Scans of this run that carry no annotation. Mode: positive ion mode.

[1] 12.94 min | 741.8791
647.1692/0.29  513.9325/0.21  447.9236/0.22  443.9353/0.22  424.0029/0.21  404.9161/0.54  401.9370/0.36  362.9251/0.23  336.9322/1.00  294.9455/0.28  265.9620/0.41  262.9071/0.25  226.9529/0.93  219.0866/0.22  216.9268/0.22  201.9521/0.23  200.9554/0.72  166.1674/0.23

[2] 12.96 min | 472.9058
471.3329/0.31  426.1530/0.23  413.2976/0.23  385.2889/0.24  315.9583/0.27  310.9374/0.26  289.0521/0.27  284.8918/0.23  283.0907/0.39  200.9529/1.00  197.9807/0.49  162.9506/0.24  158.9638/0.23  135.0012/0.69  132.9877/0.31  132.9614/0.32  130.9929/0.23  129.9876/0.30

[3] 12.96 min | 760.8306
570.8920/0.24  559.9132/0.31  556.9550/0.27  425.1471/0.26  420.8838/0.86  404.9608/0.31  382.9486/0.24  362.9276/0.42  352.9004/0.60  333.9630/0.23  313.1240/0.24  294.9414/0.24  270.9808/0.25  226.9530/1.00  201.9719/0.26  200.9538/0.39  184.0877/0.35  158.9628/0.39

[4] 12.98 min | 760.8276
472.9140/0.30  427.2548/0.21  420.8880/0.39  377.3145/0.21  362.9308/0.25  354.8919/0.37  353.9215/0.31  352.8954/0.38  336.9286/0.23  310.9339/0.20  294.9456/0.20  242.9299/0.24  227.9591/0.21  226.9535/1.00  216.9295/0.22  200.9492/0.29  184.0781/0.21  158.9650/0.38

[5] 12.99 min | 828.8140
640.8308/0.29  514.8849/0.20  488.8843/0.29  474.9221/0.20  443.2395/0.25  430.9920/0.22  430.9198/0.32  425.1471/0.21  423.8879/0.20  420.8791/0.62  407.9621/0.23  362.9279/0.44  352.8981/0.40  295.9548/0.26  226.9551/1.00  216.9279/0.20  158.9629/0.37  135.0025/0.21

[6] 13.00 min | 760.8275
703.8061/0.14  536.8449/0.15  532.8406/0.14  498.9026/0.16  490.8625/0.13  420.8912/0.29  366.9146/0.14  362.9279/0.13  353.9160/0.15  352.8982/0.47  294.9406/0.22  227.9470/0.13  226.9513/1.00  218.9188/0.16  216.9256/0.22  184.0766/0.25  165.0865/0.12  148.9370/0.16

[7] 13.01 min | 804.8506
801.4426/0.24  735.9279/0.25  710.8617/0.23  671.2234/0.24  669.1795/0.24  649.3278/0.27  598.8573/0.35  566.8856/0.24  529.8817/0.25  514.9256/0.27  499.9211/0.39  462.8754/0.24  430.9153/0.37  399.1982/0.28  394.8876/0.31  226.9542/1.00  218.9247/0.31  158.9689/0.28

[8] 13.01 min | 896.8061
887.0978/0.19  627.8037/0.19  624.8683/0.19  594.8574/0.22  566.8695/0.25  558.8635/0.20  556.8591/0.29  430.9131/0.42  423.9415/0.20  420.8872/0.39  362.9321/0.32  352.8918/0.21  336.9557/0.22  298.9272/0.18  294.9475/0.34  226.9525/1.00  216.9276/0.34  150.1269/0.18

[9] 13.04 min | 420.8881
419.3277/0.28  419.2903/0.24  419.2282/0.32  355.1694/0.24  353.2067/0.25  300.9263/0.23  298.9313/0.30  240.9240/0.26  230.9224/0.22  226.9556/0.50  218.9182/0.22  216.9213/1.00  214.9615/0.31  205.0809/0.25  193.0861/0.29  158.9640/0.43  148.9297/0.25  123.0403/0.27

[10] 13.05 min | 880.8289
643.8673/0.17  608.8848/0.21  540.8900/0.28  537.9199/0.22  474.9454/0.20  472.9007/0.37  469.9289/0.27  430.9214/0.23  406.9240/0.23  404.9235/0.24  401.9373/0.31  362.9274/0.28  336.9226/0.31  294.9320/0.19  270.9775/0.30  226.9546/1.00  200.9533/0.27  158.9654/0.47

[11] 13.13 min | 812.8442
810.5855/0.21  786.8328/0.20  744.8589/0.21  718.8657/0.19  676.8762/0.56  650.9110/0.19  627.5267/0.17  608.8802/0.68  542.8934/0.27  540.8917/0.86  472.9058/0.56  469.9204/0.21  404.9194/0.80  362.9303/0.36  336.9268/0.32  226.9537/1.00  158.9624/0.21  150.1291/0.25

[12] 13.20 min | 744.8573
742.5767/0.19  683.4943/0.37  608.8748/0.14  582.8828/0.15  559.5203/0.18  540.9012/0.12  537.5172/0.18  472.9007/0.14  430.9206/0.15  404.9183/0.85  378.8989/0.12  362.9293/0.22  336.9287/1.00  226.9529/0.69  202.1190/0.13  200.9530/0.60  184.0720/0.24  158.9658/0.59

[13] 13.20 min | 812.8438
810.5912/0.32  752.5332/0.16  751.5291/0.15  620.8022/0.16  540.8774/0.18  473.9134/0.16  472.9115/0.17  469.9259/0.19  430.9189/0.18  404.9162/0.54  362.9306/0.20  336.9265/1.00  226.9535/0.40  226.0101/0.15  208.0008/0.44  200.9542/0.39  184.0719/0.26  158.9642/0.34

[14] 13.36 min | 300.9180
278.9305/0.57  267.2393/0.68  258.9145/0.61  252.9417/1.00  237.9312/0.62  230.9375/0.56  224.9217/0.66  220.0126/0.59  218.9200/0.87  216.9005/0.65  215.0782/0.64  214.9160/0.98  212.9228/0.92  205.8883/0.56  202.9489/0.64  188.9194/0.79  164.9300/0.68  114.9181/0.59

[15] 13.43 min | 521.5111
516.5074/0.56  510.1721/0.53  498.4857/0.58  489.4922/0.60  481.1619/0.47  471.3593/0.49  452.8018/0.51  451.4937/1.00  449.9435/0.50  443.4825/0.65  442.4852/0.57  431.3536/0.46  428.8936/0.63  422.8604/0.57  418.8429/0.53  416.3214/0.59  402.0903/0.58  401.8788/0.47

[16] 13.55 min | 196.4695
194.9095/0.14  192.9644/0.16  191.9732/0.13  174.9740/1.00  170.9526/0.14  169.9808/0.14  162.9430/0.14  161.9613/0.17  157.9642/0.16  156.9640/0.78  154.9917/0.16  152.9512/0.16  145.9549/0.15  139.9493/0.19  138.9502/0.35  134.9420/0.13  132.9775/0.14  113.9365/0.14

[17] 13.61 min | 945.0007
945.0026/1.00  909.0154/0.57  868.5886/0.44  862.6746/0.21  836.1563/0.52  830.0386/0.19  799.6969/0.65  790.6559/0.47  782.7516/0.43  769.2190/0.45  669.7562/0.47  312.1704/0.62

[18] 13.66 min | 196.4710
192.9875/0.13  182.9866/0.14  180.9490/0.14  174.9721/1.00  169.9445/0.12  167.9397/0.13  162.9404/0.14  160.9346/0.14  156.9637/0.58  154.9917/0.12  154.9694/0.13  152.9521/0.17  140.9588/0.12  138.9583/0.12  136.0520/0.14  134.9422/0.22  116.9763/0.13  110.0655/0.14

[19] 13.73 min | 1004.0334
966.1206/0.12  955.3316/0.22  948.6078/0.16  947.4251/0.10  945.9249/0.11  945.0397/0.46  944.9937/0.30  944.1347/0.41  943.9953/1.00  943.9122/0.17  900.7477/0.33  883.1189/0.37  863.0839/0.26  852.7253/0.12  849.0911/0.30  814.6693/0.21  765.6353/0.33  157.0849/0.42

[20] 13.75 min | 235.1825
230.9375/0.63  222.9389/0.57  221.9267/0.47  218.9402/0.81  200.9459/1.00  194.9108/0.47  191.9428/0.65  182.9442/0.53  175.9641/0.51  167.9177/0.54  165.9212/0.47  164.9740/0.48  158.0467/0.48  157.9967/0.55  155.9197/0.49  150.9144/0.51  146.9137/0.45  144.9660/0.47

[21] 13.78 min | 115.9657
114.0960/1.00  110.9715/0.85  97.9908/0.97  91.0552/0.82

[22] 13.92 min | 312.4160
306.8554/0.37  299.9121/0.34  294.9154/0.49  291.8843/0.32  288.9341/0.99  287.9056/0.35  273.8893/1.00  269.9629/0.34  266.9628/0.33  256.2602/0.33  253.8700/0.37  242.9020/0.34  233.8988/0.37  232.9368/0.45  230.9315/0.61  207.0092/0.39  154.8926/0.46  134.9377/0.33

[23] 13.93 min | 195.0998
179.9411/0.30  174.9701/1.00  170.9646/0.33  160.9144/0.30  158.9663/0.27  156.9631/0.29  155.0115/0.22  153.9656/0.29  152.9543/0.22  143.9470/0.33  139.0725/0.25  138.9537/0.29  137.0800/0.25  136.9416/0.28  134.9470/0.30  134.0031/0.29  131.9216/0.29  116.9311/0.30

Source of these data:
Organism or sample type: Homo sapiens
Acquired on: maXis
Preparation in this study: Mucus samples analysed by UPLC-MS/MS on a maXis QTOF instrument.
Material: sinus mucus
Project: CF sinusitis samples
